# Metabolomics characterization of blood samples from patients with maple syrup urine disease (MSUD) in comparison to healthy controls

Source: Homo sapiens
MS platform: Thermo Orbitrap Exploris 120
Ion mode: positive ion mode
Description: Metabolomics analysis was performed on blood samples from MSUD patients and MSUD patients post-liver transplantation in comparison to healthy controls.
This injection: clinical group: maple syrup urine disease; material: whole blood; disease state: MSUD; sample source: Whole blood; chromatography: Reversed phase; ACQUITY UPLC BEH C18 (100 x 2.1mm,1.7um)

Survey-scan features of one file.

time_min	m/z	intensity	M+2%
2.47	510.4366	6.9e5	5
2.47	725.5575	3.8e5	-
2.47	697.5260	1.4e5	-
2.47	466.4103	1.3e6	5
2.47	399.3081	1.0e6	-
2.47	487.3607	7.4e5	-
2.47	740.5231	3.5e5	-
2.47	762.5924	3.4e5	-
2.47	195.1227	3.4e5	-
2.47	421.3523	2.1e5	-
2.47	377.3261	7.6e5	-
2.47	792.5904	1.1e5	-
2.47	454.2929	8.9e4	-
2.48	355.2819	8.3e5	-
2.48	371.2557	1.1e5	-
2.48	702.5631	2.9e5	-
2.49	333.3000	4.5e5	-
2.49	173.0784	1.4e5	-
2.49	651.4432	1.0e5	-
2.49	809.5884	5.4e5	-
2.49	723.5416	1.6e5	-
2.49	297.2900	1.5e5	-
2.49	752.5602	1.0e5	-
2.50	240.1806	2.0e5	-
2.50	744.5910	1.6e5	-
2.50	774.6009	9.1e4	-
2.51	672.4220	9.2e4	-
2.52	88.0758	3.2e5	-
2.53	650.4397	2.8e5	-
2.53	705.5809	2.0e5	-
2.53	796.0767	1.0e5	-
2.54	812.6172	2.2e5	-
2.54	84.5100	1.5e5	-
2.54	110.5218	9.4e4	-
2.54	849.5418	8.8e4	-
2.55	716.5523	1.0e5	-
2.55	110.5217	1.0e5	-
2.56	701.5597	7.7e5	-
2.56	810.6018	7.3e5	-
2.56	675.5440	6.0e5	-
2.56	84.2861	4.8e5	-
2.56	732.5543	3.3e5	-
2.56	734.5706	3.1e5	-
2.56	154.9902	1.9e5	-
2.56	767.5422	1.9e5	-
2.56	750.5439	1.8e5	-
2.56	342.2778	1.6e5	-
2.56	797.5293	1.5e5	-
2.56	813.6212	1.3e5	-
2.56	78.1755	1.0e5	-
2.56	817.6262	9.6e4	-
2.56	87.4007	9.5e4	-
2.56	758.5343	9.3e4	-
2.56	753.5580	8.8e4	-
2.56	110.0202	1.3e6	-
2.56	182.9851	7.1e5	-
2.56	89.5068	2.1e5	-
2.56	848.5383	1.6e5	-
2.56	565.4109	9.9e4	-
2.56	98.5122	4.9e5	-
2.57	141.9586	2.0e5	-
2.57	145.1700	1.3e5	-
2.58	496.4210	9.3e5	-
2.58	480.4260	2.9e5	-
2.58	672.5262	2.0e5	-
2.58	457.3501	4.1e5	-
2.59	414.3273	1.2e5	-
2.60	497.4244	2.9e5	-
2.60	481.4294	8.8e4	-
2.61	436.3997	7.7e5	-
2.61	413.3238	4.3e5	-
2.61	369.2975	4.0e5	-
2.61	391.3418	3.5e5	-
2.61	771.0698	9.6e4	-
2.61	347.3156	1.8e5	-
2.62	392.3735	8.8e5	-
2.62	816.6233	1.7e5	-
2.63	364.3422	9.2e5	-
2.63	673.5285	1.3e5	-
2.64	584.4735	5.3e5	9
2.64	628.4998	3.4e5	9
2.65	83.0605	8.4e5	-
2.65	99.0555	4.7e5	-
2.65	87.0918	3.3e5	-
2.65	97.0762	2.9e5	-
2.65	128.1184	2.4e5	-
2.65	123.0793	1.8e5	-
2.65	666.3689	7.6e5	-
2.65	540.4473	7.0e5	6
2.65	628.1951	1.7e5	-
2.65	501.3763	1.3e5	-
2.65	679.3641	1.1e5	-
2.66	643.2929	1.3e5	-
2.67	84.2860	4.6e5	-
2.67	764.5230	3.1e5	-
2.67	667.3722	3.1e5	-
2.68	755.5420	2.4e5	-
2.68	638.3374	4.2e5	-
2.69	621.3107	1.5e5	-
2.69	174.1277	1.4e5	-
